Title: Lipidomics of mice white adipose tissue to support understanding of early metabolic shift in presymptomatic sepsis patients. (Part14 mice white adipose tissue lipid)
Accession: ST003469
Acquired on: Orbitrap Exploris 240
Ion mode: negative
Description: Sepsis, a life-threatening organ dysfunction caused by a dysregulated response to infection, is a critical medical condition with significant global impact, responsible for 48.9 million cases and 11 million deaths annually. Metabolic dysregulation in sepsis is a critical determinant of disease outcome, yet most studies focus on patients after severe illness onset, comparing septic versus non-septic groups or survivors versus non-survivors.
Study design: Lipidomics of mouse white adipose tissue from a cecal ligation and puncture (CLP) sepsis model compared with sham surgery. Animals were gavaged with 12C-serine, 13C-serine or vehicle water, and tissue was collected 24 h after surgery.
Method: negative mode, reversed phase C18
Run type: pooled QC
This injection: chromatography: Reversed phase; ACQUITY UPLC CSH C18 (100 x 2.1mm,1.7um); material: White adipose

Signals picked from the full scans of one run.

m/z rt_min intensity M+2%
805.993 2.28 3.5e6 78
787.067 2.28 2.9e6 53
734.095 2.28 2.0e6 50
816.021 2.28 1.6e6 51
657.047 2.28 1.2e6 -
795.964 2.28 9.8e5 102
700.021 2.28 5.1e5 64
799.959 2.28 5.0e5 -
659.046 2.28 5.0e5 -
1262.136 2.28 4.4e5 -
581.049 2.28 4.3e5 44
759.074 2.28 4.1e5 -
519.104 2.28 3.9e5 -
760.994 2.28 3.7e5 -
1265.131 2.28 3.7e5 -
730.085 2.28 3.5e5 -
682.035 2.29 2.8e6 27
537.114 2.29 2.5e6 34
573.090 2.29 1.6e6 61
1128.147 2.29 1.0e6 78
493.069 2.29 9.0e5 27
600.109 2.29 8.7e5 39
683.060 2.29 6.9e5 54
660.000 2.29 6.9e5 -
523.060 2.29 6.3e5 -
701.981 2.29 4.9e5 -
691.952 2.29 4.7e5 -
710.046 2.29 4.5e5 -
583.118 2.29 4.3e5 -
681.096 2.29 4.3e5 -
693.950 2.29 3.9e5 -
480.150 2.29 3.4e5 -
661.977 2.30 1.8e6 100
1052.151 2.31 1.3e6 -
576.110 2.32 2.1e6 -
575.110 2.33 3.3e6 -
589.975 2.33 2.7e6 -
600.005 2.33 1.6e6 -
524.111 2.34 2.0e6 -
201.071 2.36 1.7e6 -
227.495 2.36 1.2e6 -
606.038 2.37 3.6e6 41
551.148 2.37 2.9e6 -
203.074 2.37 2.7e6 -
431.033 2.37 2.1e6 -
501.088 2.37 2.0e6 -
227.492 2.37 9.0e5 -
597.081 2.38 2.4e6 -
452.100 2.38 2.1e6 -
421.226 2.38 1.9e6 -
311.169 2.39 3.4e6 -
325.184 2.39 3.4e6 -
279.233 2.39 3.2e6 -
704.395 2.39 1.7e6 -
642.395 2.39 1.5e6 -
450.104 2.40 3.4e6 -
206.973 2.40 3.0e6 -
460.132 2.40 2.4e6 -
470.161 2.40 2.2e6 -
966.196 2.40 2.1e6 -
965.196 2.40 1.9e6 -
441.207 2.40 1.9e6 -
339.200 2.40 1.8e6 -
675.442 2.40 1.3e6 -
1135.221 2.41 1.8e6 -
1133.222 2.41 1.6e6 -
581.050 2.41 1.3e6 -
1176.174 2.41 7.2e5 -
1137.222 2.41 6.5e5 -
599.059 2.42 3.1e6 34
816.021 2.42 1.5e6 42
1344.205 2.43 2.3e6 94
734.097 2.43 2.0e6 46
1343.205 2.43 1.6e6 -
415.092 2.44 1.7e6 -
491.090 2.44 1.1e6 -
571.111 2.44 7.6e5 -
805.993 2.45 2.0e6 72
652.044 2.45 1.1e6 30
789.066 2.45 6.7e5 -
623.090 2.47 3.3e6 31
642.014 2.47 1.7e6 62
680.057 2.47 1.4e6 -
797.961 2.47 9.2e5 39
631.985 2.47 8.9e5 99
795.963 2.47 7.7e5 -
788.070 2.47 6.9e5 -
597.010 2.48 1.3e6 -
577.084 2.49 2.9e6 -
598.007 2.49 1.8e6 18
585.981 2.49 1.4e6 96
579.083 2.49 7.9e5 -
589.976 2.49 4.5e5 -
803.102 2.50 3.5e5 47
547.092 2.51 1.5e6 29
788.026 2.51 5.4e5 50
576.046 2.51 5.4e5 28
566.017 2.52 9.4e5 56
777.996 2.52 8.0e5 77
759.073 2.52 7.3e5 49
555.988 2.52 4.4e5 95
419.180 2.53 4.0e5 -
729.995 2.55 1.1e6 73
710.049 2.55 9.4e5 -
700.020 2.55 9.0e5 77
681.096 2.55 6.4e5 38
740.024 2.55 4.9e5 59
719.966 2.55 4.5e5 99
532.341 2.55 3.9e5 -
711.072 2.56 7.0e5 42
774.039 2.56 4.4e5 73
207.837 2.56 3.5e5 -
625.983 2.60 2.5e6 64
615.955 2.60 1.8e6 83
636.012 2.60 1.0e6 31
619.950 2.60 5.3e5 -
579.061 2.60 4.1e5 40
547.092 2.63 8.3e5 -
566.017 2.63 5.5e5 54
680.057 2.65 1.4e6 -
371.066 2.65 3.6e5 -
491.090 2.66 6.9e5 21
785.093 2.67 2.6e6 31
734.095 2.67 7.6e5 47
707.076 2.67 7.3e5 62
717.104 2.67 4.1e5 48
816.021 2.67 4.0e5 56
805.993 2.68 1.4e6 73
465.304 2.68 1.2e6 -
795.964 2.68 7.8e5 107
787.067 2.68 7.5e5 -
833.073 2.68 6.4e5 54
788.069 2.68 6.3e5 -
789.065 2.68 5.6e5 20
841.969 2.68 4.1e5 105
221.842 2.72 4.0e5 -
438.139 2.74 6.1e5 67
474.116 2.74 3.6e5 91
716.033 2.76 5.0e5 57
697.106 2.76 3.8e5 37
757.072 2.77 4.3e5 -
641.107 2.77 4.1e5 38
595.101 2.77 4.0e5 30
765.972 2.77 3.5e5 106
547.092 2.78 5.8e5 -
566.017 2.78 3.8e5 53
663.995 2.79 8.6e5 20
668.033 2.79 3.4e5 -
680.057 2.80 2.8e6 35
659.999 2.80 2.3e6 90
210.950 2.81 5.6e5 -
256.955 2.81 4.8e5 -
219.845 2.82 5.7e5 -
205.840 2.84 3.4e5 -
729.995 2.85 5.3e5 66
738.014 2.88 2.6e6 -
748.043 2.88 1.4e6 -
794.030 2.88 6.5e5 89
804.058 2.89 5.0e5 -
775.105 2.90 6.5e5 -
773.990 2.90 6.0e5 -
732.024 2.90 5.8e5 -
772.992 2.90 5.6e5 -
689.137 2.91 7.7e5 -
1289.277 2.92 3.1e6 -
680.158 2.92 1.7e6 -
1279.221 2.92 5.8e5 -
739.081 2.92 5.7e5 -
725.080 2.92 5.7e5 -
803.105 2.92 4.8e5 -
673.099 2.92 4.6e5 -
357.085 2.92 3.9e5 -
1308.202 2.93 3.5e6 -
203.087 2.93 3.5e6 -
317.071 2.93 2.9e6 -
635.150 2.93 2.2e6 -
433.102 2.93 1.9e6 25
731.066 2.93 1.7e6 -
315.057 2.93 1.7e6 -
359.083 2.93 1.5e6 -
732.066 2.93 1.3e6 45
203.074 2.93 1.2e6 -
771.992 2.93 1.0e6 -
285.065 2.93 9.8e5 -
740.013 2.93 7.5e5 -
1271.230 2.93 7.1e5 -
821.116 2.93 6.9e5 -
634.154 2.93 6.3e5 -
690.139 2.93 6.2e5 -
227.495 2.93 4.6e5 -
431.104 2.93 3.8e5 -
1270.227 2.93 3.7e5 -
521.083 2.94 2.0e6 29
581.140 2.94 1.8e6 -
636.151 2.94 1.6e6 32
709.077 2.94 1.2e6 -
201.071 2.94 8.3e5 -
699.124 2.94 5.1e5 -
699.163 2.94 3.6e5 -
728.121 2.95 3.2e6 19
